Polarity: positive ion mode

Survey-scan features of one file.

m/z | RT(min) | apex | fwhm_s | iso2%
498.312 | 10.59 | 3.0e1 | 5 | -
366.146 | 10.59 | 2.7e1 | 6 | -
309.211 | 10.59 | 2.3e1 | 6 | -
368.140 | 10.60 | 3.9e1 | 13 | -
293.212 | 10.60 | 2.5e1 | 7 | -
115.964 | 10.60 | 2.3e1 | 16 | -
733.292 | 10.60 | 4.3e1 | 12 | -
677.374 | 10.61 | 3.9e1 | 10 | -
186.958 | 10.61 | 2.4e1 | 10 | -
515.318 | 10.62 | 6.5e1 | 11 | -
707.315 | 10.62 | 2.9e1 | 7 | -
596.294 | 10.62 | 2.4e1 | 10 | -
367.144 | 10.63 | 8.6e1 | 12 | -
593.247 | 10.63 | 3.4e1 | 10 | -
1043.515 | 10.63 | 2.7e1 | 4 | -
715.333 | 10.63 | 2.3e1 | 8 | -
659.357 | 10.64 | 8.0e1 | 6 | -
1376.725 | 10.64 | 3.6e1 | 6 | -
309.205 | 10.64 | 2.6e1 | 8 | -
678.379 | 10.64 | 2.1e1 | 7 | -
673.306 | 10.65 | 4.8e1 | 11 | -
633.266 | 10.65 | 3.7e1 | 4 | -
1353.731 | 10.65 | 2.2e1 | 6 | -
705.331 | 10.66 | 8.5e1 | 11 | -
732.289 | 10.66 | 5.7e1 | 9 | -
704.329 | 10.66 | 4.9e1 | 13 | -
733.283 | 10.66 | 4.7e1 | 3 | -
1152.648 | 10.66 | 4.3e1 | 5 | -
660.377 | 10.66 | 2.5e1 | 6 | -
286.119 | 10.66 | 2.1e1 | 5 | -
497.308 | 10.66 | 8.4e1 | 12 | -
243.210 | 10.66 | 4.5e1 | 5 | -
275.198 | 10.66 | 3.8e1 | 6 | -
468.307 | 10.66 | 3.3e1 | 8 | -
722.421 | 10.66 | 2.8e1 | 8 | -
366.140 | 10.67 | 2.9e1 | 5 | -
595.287 | 10.68 | 6.8e1 | 10 | -
111.518 | 10.69 | 2.3e1 | 12 | -
648.195 | 10.69 | 2.1e1 | 2 | -
578.277 | 10.69 | 2.1e1 | 3 | -
617.260 | 10.70 | 5.5e1 | 6 | -
596.288 | 10.71 | 2.5e1 | 5 | -
541.309 | 10.71 | 2.1e1 | 4 | -
458.262 | 10.73 | 2.7e1 | 5 | -
412.203 | 10.73 | 2.3e1 | 7 | -
186.961 | 10.74 | 3.2e1 | 7 | -
432.218 | 10.74 | 2.2e1 | 4 | -
498.253 | 10.75 | 3.4e1 | 3 | -
111.985 | 10.75 | 2.1e1 | 5 | -
158.963 | 10.76 | 6.6e1 | 43 | -
540.304 | 10.77 | 6.3e1 | 6 | -
100.508 | 10.77 | 2.4e1 | 36 | -
139.989 | 10.77 | 2.9e1 | 11 | -
492.268 | 10.78 | 7.5e1 | 7 | -
1046.551 | 10.79 | 2.6e1 | 8 | -
452.237 | 10.80 | 3.5e1 | 10 | -
494.319 | 10.81 | 2.2e1 | 7 | -
130.965 | 10.83 | 2.5e1 | 9 | -
115.965 | 10.86 | 2.7e1 | 12 | -
110.018 | 10.87 | 2.8e1 | 25 | -
186.954 | 10.89 | 2.5e1 | 6 | -
521.273 | 10.90 | 3.0e1 | 7 | -
577.273 | 10.96 | 6.1e1 | 5 | -
330.125 | 10.97 | 2.2e1 | 6 | -
331.132 | 10.98 | 4.2e1 | 7 | -
139.990 | 10.98 | 2.9e1 | 4 | -
141.960 | 10.98 | 3.8e1 | 21 | -
331.137 | 10.99 | 3.1e1 | 4 | -
317.208 | 10.99 | 2.8e1 | 3 | -
553.427 | 11.00 | 2.9e1 | 6 | -
128.952 | 11.01 | 2.7e1 | 15 | -
279.231 | 11.02 | 3.3e1 | 4 | -
577.276 | 11.03 | 7.2e1 | 7 | -
330.130 | 11.03 | 2.3e1 | 4 | -
1017.540 | 11.03 | 2.2e1 | 8 | -
259.204 | 11.04 | 3.3e1 | 6 | -
775.429 | 11.04 | 3.7e1 | 12 | -
595.291 | 11.04 | 2.2e1 | 5 | -
186.959 | 11.06 | 2.3e1 | 3 | -
506.261 | 11.07 | 3.8e1 | 6 | -
558.171 | 11.09 | 4.9e1 | 5 | -
528.245 | 11.09 | 4.4e1 | 3 | -
335.255 | 11.09 | 3.5e1 | 12 | -
430.887 | 11.09 | 2.3e1 | 6 | -
112.015 | 11.10 | 6.7e1 | 65 | -
506.254 | 11.11 | 3.9e1 | 3 | -
128.950 | 11.13 | 2.5e1 | 12 | -
559.174 | 11.14 | 3.9e1 | 5 | -
355.284 | 11.15 | 2.6e1 | 3 | -
701.367 | 11.15 | 7.4e1 | 8 | -
702.382 | 11.15 | 3.0e1 | 3 | -
775.432 | 11.15 | 2.6e1 | 7 | -
143.961 | 11.15 | 2.2e1 | 19 | -
561.171 | 11.16 | 4.4e1 | 6 | -
100.508 | 11.17 | 2.9e1 | 17 | -
494.326 | 11.18 | 2.8e1 | 16 | -
467.132 | 11.18 | 2.2e1 | 6 | -
469.234 | 11.19 | 7.6e1 | 12 | -
558.163 | 11.19 | 4.8e1 | 3 | -
1009.503 | 11.20 | 6.9e1 | 8 | -
469.126 | 11.20 | 3.0e1 | 9 | -
563.165 | 11.20 | 2.3e1 | 3 | -
128.954 | 11.20 | 2.3e1 | 9 | -
366.368 | 11.20 | 2.3e1 | 5 | -
1024.586 | 11.21 | 5.6e1 | 5 | -
1046.566 | 11.21 | 3.0e1 | 5 | -
141.961 | 11.22 | 3.1e1 | 13 | -
494.319 | 11.23 | 3.1e1 | 6 | -
240.098 | 11.24 | 3.3e1 | 5 | -
534.214 | 11.24 | 3.2e1 | 6 | -
500.271 | 11.25 | 6.4e1 | 11 | -
603.246 | 11.25 | 2.7e1 | 7 | -
955.578 | 11.26 | 4.3e1 | 4 | -
619.259 | 11.26 | 3.1e1 | 5 | -
997.625 | 11.26 | 6.3e1 | 6 | -
410.198 | 11.26 | 2.4e1 | 3 | -
392.184 | 11.26 | 2.2e1 | 4 | -
539.308 | 11.27 | 2.8e1 | 3 | -
1014.794 | 11.27 | 2.4e1 | 7 | -
993.602 | 11.28 | 2.6e1 | 2 | -
1052.601 | 11.29 | 3.0e1 | 4 | -
1015.039 | 11.29 | 2.7e1 | 3 | -
288.627 | 11.29 | 2.7e1 | 7 | -
1352.392 | 11.29 | 2.5e1 | 6 | -
619.253 | 11.30 | 4.1e1 | 2 | -
288.631 | 11.30 | 3.2e1 | 6 | -
412.205 | 11.31 | 7.1e1 | 5 | -
141.957 | 11.31 | 2.2e1 | 5 | -
543.317 | 11.31 | 8.0e1 | 9 | -
1039.665 | 11.31 | 7.5e1 | 5 | -
412.210 | 11.31 | 7.2e1 | 9 | -
548.292 | 11.31 | 4.5e1 | 5 | -
287.629 | 11.31 | 2.9e1 | 9 | -
502.329 | 11.31 | 2.9e1 | 5 | -
184.075 | 11.31 | 2.1e1 | 9 | -
547.290 | 11.32 | 4.7e1 | 4 | -
545.789 | 11.32 | 2.8e1 | 5 | -
1120.594 | 11.32 | 2.6e1 | 5 | -
545.282 | 11.32 | 2.1e1 | 3 | -
596.307 | 11.35 | 4.4e1 | 11 | -
633.198 | 11.36 | 8.7e1 | 10 | -
632.191 | 11.36 | 5.7e1 | 14 | -
482.324 | 11.36 | 5.2e1 | 2 | -
702.381 | 11.36 | 2.4e1 | 6 | -
515.320 | 11.37 | 2.4e1 | 4 | -
546.367 | 11.38 | 9.3e1 | 5 | -
568.232 | 11.38 | 3.5e1 | 8 | -
110.018 | 11.38 | 2.7e1 | 25 | -
158.962 | 11.39 | 5.4e1 | 66 | -
1036.565 | 11.39 | 4.0e1 | 3 | -
243.210 | 11.39 | 2.8e1 | 7 | -
511.255 | 11.40 | 6.2e1 | 6 | -
229.046 | 11.40 | 2.2e1 | 4 | -
488.248 | 11.41 | 7.5e1 | 5 | -
498.308 | 11.41 | 5.9e1 | 7 | -
993.588 | 11.42 | 4.1e1 | 3 | -
547.368 | 11.42 | 3.6e1 | 3 | -
471.236 | 11.42 | 5.9e1 | 5 | -
113.965 | 11.42 | 3.8e1 | 26 | -
482.320 | 11.43 | 8.6e1 | 7 | -
501.280 | 11.44 | 2.8e1 | 5 | -
128.952 | 11.44 | 2.2e1 | 7 | -
1027.535 | 11.44 | 2.1e1 | 5 | -
1026.553 | 11.45 | 4.2e1 | 4 | -
561.183 | 11.45 | 3.8e1 | 6 | -
461.286 | 11.45 | 2.7e1 | 6 | -
559.167 | 11.45 | 2.6e1 | 4 | -
558.175 | 11.46 | 3.5e1 | 4 | -
563.184 | 11.46 | 3.3e1 | 11 | -
143.961 | 11.46 | 2.2e1 | 5 | -
275.202 | 11.47 | 3.3e1 | 7 | -
530.252 | 11.48 | 2.7e1 | 6 | -
334.244 | 11.48 | 5.4e1 | 7 | -
506.269 | 11.48 | 3.7e1 | 7 | -
413.208 | 11.48 | 2.2e1 | 6 | -
1009.504 | 11.49 | 3.0e1 | 7 | -
559.173 | 11.49 | 2.5e1 | 5 | -
1036.459 | 11.49 | 2.1e1 | 4 | -
529.254 | 11.50 | 8.5e1 | 8 | -
500.274 | 11.50 | 6.9e1 | 8 | -
561.175 | 11.50 | 4.6e1 | 4 | -
534.207 | 11.50 | 2.7e1 | 7 | -
490.262 | 11.50 | 2.5e1 | 7 | -
955.568 | 11.51 | 8.4e1 | 4 | -
1038.484 | 11.51 | 2.7e1 | 3 | -
506.254 | 11.52 | 3.8e1 | 9 | -
392.179 | 11.52 | 3.0e1 | 8 | -
553.270 | 11.52 | 2.7e1 | 5 | -
581.291 | 11.52 | 2.3e1 | 4 | -
505.250 | 11.53 | 7.0e1 | 10 | -
956.588 | 11.53 | 4.2e1 | 5 | -
526.272 | 11.53 | 3.0e1 | 6 | -
525.760 | 11.53 | 2.6e1 | 6 | -
410.193 | 11.53 | 2.4e1 | 9 | -
1012.518 | 11.53 | 3.9e1 | 8 | -
524.756 | 11.53 | 3.4e1 | 3 | -
986.567 | 11.53 | 3.0e1 | 4 | -
558.174 | 11.53 | 2.9e1 | 5 | -
1047.546 | 11.53 | 2.3e1 | 5 | -
288.629 | 11.53 | 2.3e1 | 5 | -
511.245 | 11.54 | 3.4e1 | 5 | -
1019.578 | 11.54 | 2.3e1 | 6 | -
1024.581 | 11.55 | 6.4e1 | 8 | -
229.049 | 11.55 | 2.4e1 | 9 | -
1083.538 | 11.55 | 2.1e1 | 8 | -
1078.518 | 11.56 | 3.4e1 | 3 | -
1027.576 | 11.56 | 3.2e1 | 9 | -
540.757 | 11.56 | 2.6e1 | 4 | -
521.150 | 11.56 | 2.4e1 | 5 | -
1061.648 | 11.56 | 2.2e1 | 3 | -
529.248 | 11.57 | 9.2e1 | 6 | -
1026.594 | 11.57 | 5.7e1 | 7 | -
1079.506 | 11.57 | 3.7e1 | 2 | -
540.749 | 11.57 | 3.0e1 | 6 | -
1076.486 | 11.57 | 2.2e1 | 4 | -
489.255 | 11.58 | 7.5e1 | 14 | -
412.211 | 11.58 | 7.4e1 | 5 | -
548.295 | 11.58 | 4.1e1 | 6 | -
546.787 | 11.58 | 3.8e1 | 5 | 58
287.624 | 11.58 | 3.5e1 | 6 | -
515.316 | 11.58 | 3.5e1 | 4 | -
1043.573 | 11.58 | 2.8e1 | 5 | -
288.625 | 11.58 | 2.7e1 | 5 | -
602.255 | 11.58 | 2.4e1 | 7 | -
545.782 | 11.59 | 4.4e1 | 5 | -
619.262 | 11.59 | 5.6e1 | 5 | -
601.252 | 11.59 | 2.8e1 | 6 | -
186.962 | 11.59 | 2.3e1 | 4 | -
471.221 | 11.62 | 7.0e1 | 5 | -
633.193 | 11.62 | 3.3e1 | 16 | -
405.259 | 11.62 | 2.4e1 | 5 | -
598.313 | 11.63 | 2.9e1 | 4 | -
561.272 | 11.63 | 2.9e1 | 13 | -
286.119 | 11.63 | 2.8e1 | 6 | -
511.250 | 11.64 | 7.6e1 | 6 | -
243.212 | 11.64 | 6.1e1 | 9 | -
542.767 | 11.64 | 3.9e1 | 3 | -
423.270 | 11.64 | 3.8e1 | 5 | -
406.177 | 11.64 | 2.6e1 | 6 | -
568.230 | 11.64 | 7.6e1 | 9 | -
544.272 | 11.64 | 7.4e1 | 5 | -
619.273 | 11.64 | 5.5e1 | 3 | -
498.315 | 11.64 | 4.6e1 | 7 | -
800.427 | 11.64 | 3.7e1 | 4 | -
311.027 | 11.64 | 2.9e1 | 3 | -
580.284 | 11.65 | 7.6e1 | 10 | -
515.322 | 11.65 | 5.5e1 | 7 | -
571.231 | 11.65 | 5.3e1 | 9 | -
545.269 | 11.65 | 3.1e1 | 5 | -
583.409 | 11.65 | 2.8e1 | 11 | -
610.233 | 11.65 | 2.7e1 | 4 | -
570.237 | 11.65 | 2.3e1 | 7 | -
472.238 | 11.65 | 2.1e1 | 3 | -
601.264 | 11.67 | 3.5e1 | 7 | -
407.185 | 11.67 | 2.5e1 | 6 | -
309.204 | 11.67 | 2.3e1 | 3 | -
186.952 | 11.70 | 2.3e1 | 4 | -
635.213 | 11.70 | 3.4e1 | 2 | -
677.380 | 11.71 | 2.1e1 | 7 | -
143.960 | 11.72 | 3.4e1 | 9 | -
651.223 | 11.72 | 2.7e1 | 7 | -
110.020 | 11.72 | 2.1e1 | 9 | -
141.960 | 11.73 | 3.3e1 | 6 | -
280.234 | 11.75 | 4.8e1 | 7 | -
653.217 | 11.75 | 2.2e1 | 9 | -
184.983 | 11.76 | 3.2e1 | 7 | -
335.152 | 11.80 | 2.1e1 | 5 | -
1102.803 | 11.81 | 3.1e1 | 8 | -
1102.547 | 11.81 | 2.4e1 | 7 | -
113.964 | 11.82 | 4.2e1 | 12 | -
1102.574 | 11.82 | 2.5e1 | 5 | -
158.960 | 11.83 | 4.1e1 | 4 | -
909.480 | 11.84 | 2.2e1 | 6 | -
110.017 | 11.85 | 2.7e1 | 31 | -
494.319 | 11.86 | 2.8e1 | 5 | -
478.295 | 11.86 | 2.6e1 | 7 | -
128.956 | 11.86 | 2.3e1 | 6 | -
679.414 | 11.88 | 2.3e1 | 7 | -
471.244 | 11.92 | 5.3e1 | 12 | -
415.218 | 11.92 | 5.9e1 | 5 | -
184.986 | 11.92 | 2.6e1 | 7 | -
507.273 | 11.95 | 5.0e1 | 9 | -
939.501 | 11.95 | 2.2e1 | 4 | -
261.222 | 11.96 | 6.7e1 | 12 | -
489.148 | 11.96 | 4.2e1 | 8 | -
865.463 | 11.96 | 4.2e1 | 7 | -
455.216 | 11.98 | 8.5e1 | 11 | -
415.225 | 11.98 | 6.3e1 | 11 | -
184.986 | 11.98 | 3.1e1 | 6 | -
139.990 | 11.99 | 4.6e1 | 22 | -
113.966 | 12.00 | 3.2e1 | 6 | -
337.271 | 12.00 | 2.4e1 | 7 | -
545.385 | 12.02 | 3.6e1 | 8 | -
128.951 | 12.02 | 2.1e1 | 11 | -
546.377 | 12.03 | 2.4e1 | 3 | -
679.414 | 12.04 | 3.9e1 | 8 | -
113.964 | 12.05 | 4.1e1 | 7 | -
677.369 | 12.05 | 3.9e1 | 8 | -
331.286 | 12.05 | 2.4e1 | 6 | -
357.265 | 12.08 | 5.7e1 | 8 | -
703.393 | 12.08 | 2.6e1 | 5 | -
489.152 | 12.08 | 2.5e1 | 7 | -
380.338 | 12.08 | 2.9e1 | 4 | -
445.308 | 12.09 | 4.4e1 | 6 | -
440.351 | 12.09 | 2.1e1 | 6 | -
401.287 | 12.10 | 5.9e1 | 8 | -
518.315 | 12.13 | 5.1e1 | 4 | -
619.283 | 12.14 | 2.7e1 | 6 | -
436.282 | 12.15 | 7.0e1 | 7 | -
476.272 | 12.15 | 3.6e1 | 5 | -
184.986 | 12.15 | 3.1e1 | 9 | -
949.606 | 12.17 | 2.1e1 | 4 | -
113.966 | 12.19 | 3.5e1 | 3 | -
262.142 | 12.19 | 2.6e1 | 5 | -
580.291 | 12.21 | 4.7e1 | 10 | -
143.960 | 12.21 | 3.1e1 | 19 | -
596.264 | 12.21 | 2.4e1 | 6 | -
276.631 | 12.21 | 2.3e1 | 6 | -
337.270 | 12.22 | 3.2e1 | 14 | -
525.289 | 12.22 | 2.2e1 | 3 | -
455.214 | 12.24 | 2.7e1 | 3 | -
335.255 | 12.26 | 8.2e1 | 7 | -
141.959 | 12.27 | 2.6e1 | 8 | -
415.224 | 12.28 | 6.7e1 | 9 | -
544.339 | 12.28 | 3.0e1 | 10 | -
412.207 | 12.28 | 2.2e1 | 4 | -
545.370 | 12.29 | 2.6e1 | 5 | -
336.260 | 12.30 | 2.7e1 | 4 | -
261.221 | 12.31 | 3.1e1 | 10 | -
335.259 | 12.32 | 8.5e1 | 4 | -
455.210 | 12.32 | 3.1e1 | 3 | -
507.399 | 12.32 | 2.1e1 | 9 | -
113.965 | 12.33 | 2.6e1 | 6 | -
703.390 | 12.34 | 3.0e1 | 12 | -
110.018 | 12.34 | 2.5e1 | 11 | -
154.989 | 12.37 | 2.1e1 | 5 | -
335.259 | 12.39 | 8.9e1 | 11 | -
141.983 | 12.39 | 2.7e1 | 5 | -
140.994 | 12.40 | 2.6e1 | 20 | -
113.965 | 12.41 | 3.3e1 | 15 | -
115.965 | 12.43 | 2.9e1 | 45 | -
140.998 | 12.45 | 2.6e1 | 6 | -
184.986 | 12.46 | 3.6e1 | 10 | -
524.355 | 12.49 | 4.2e1 | 5 | -
113.014 | 12.50 | 2.2e1 | 9 | -
337.269 | 12.52 | 2.7e1 | 8 | -
263.236 | 12.52 | 3.1e1 | 3 | -
539.321 | 12.53 | 4.9e1 | 4 | -
158.962 | 12.55 | 3.7e1 | 43 | -
544.335 | 12.55 | 3.5e1 | 5 | -
149.025 | 12.58 | 4.4e1 | 5 | -
184.984 | 12.59 | 4.0e1 | 3 | -
301.143 | 12.60 | 4.2e1 | 8 | -
149.022 | 12.62 | 4.5e1 | 6 | -
340.355 | 12.63 | 5.2e1 | 19 | -
141.988 | 12.64 | 2.5e1 | 3 | -
141.961 | 12.65 | 3.3e1 | 3 | -
111.519 | 12.67 | 4.2e1 | 33 | -
113.964 | 12.67 | 3.3e1 | 4 | -
143.961 | 12.68 | 4.4e1 | 26 | -
110.018 | 12.70 | 2.6e1 | 25 | -
580.326 | 12.72 | 3.7e1 | 7 | -
184.989 | 12.74 | 4.5e1 | 6 | -
581.319 | 12.74 | 2.1e1 | 5 | -
113.963 | 12.74 | 2.6e1 | 8 | -
545.383 | 12.75 | 2.1e1 | 3 | -
423.310 | 12.75 | 2.1e1 | 4 | -
113.015 | 12.76 | 2.6e1 | 14 | -
588.372 | 12.77 | 8.4e1 | 5 | -
303.689 | 12.78 | 3.9e1 | 3 | -
622.371 | 12.79 | 6.6e1 | 7 | -
812.448 | 12.80 | 3.3e1 | 4 | -
340.358 | 12.81 | 5.7e1 | 21 | -
184.987 | 12.81 | 4.8e1 | 9 | -
112.516 | 12.83 | 2.6e1 | 30 | -
182.967 | 12.84 | 2.2e1 | 10 | -
510.280 | 12.84 | 2.1e1 | 4 | -
141.961 | 12.87 | 3.1e1 | 7 | -
184.982 | 12.89 | 3.4e1 | 3 | -
140.994 | 12.90 | 2.7e1 | 26 | -
489.259 | 12.91 | 2.8e1 | 6 | -
115.965 | 12.91 | 2.6e1 | 27 | -
812.454 | 12.94 | 4.8e1 | 4 | -
110.018 | 12.94 | 2.9e1 | 5 | -
532.270 | 12.96 | 3.6e1 | 11 | -
503.285 | 12.96 | 2.1e1 | 3 | -
334.307 | 12.99 | 3.7e1 | 4 | -
503.278 | 13.00 | 3.9e1 | 3 | -
497.317 | 13.00 | 3.2e1 | 7 | -
510.342 | 13.01 | 9.2e1 | 4 | -
719.856 | 13.01 | 2.8e1 | 4 | -
491.270 | 13.01 | 6.8e1 | 13 | -
565.209 | 13.01 | 4.6e1 | 8 | -
533.415 | 13.01 | 3.9e1 | 5 | -
689.431 | 13.01 | 2.1e1 | 4 | -
271.085 | 13.02 | 5.5e1 | 7 | -
113.963 | 13.02 | 3.0e1 | 14 | -
693.454 | 13.03 | 7.4e1 | 6 | -
622.363 | 13.03 | 4.7e1 | 5 | -
901.475 | 13.04 | 7.5e1 | 3 | -
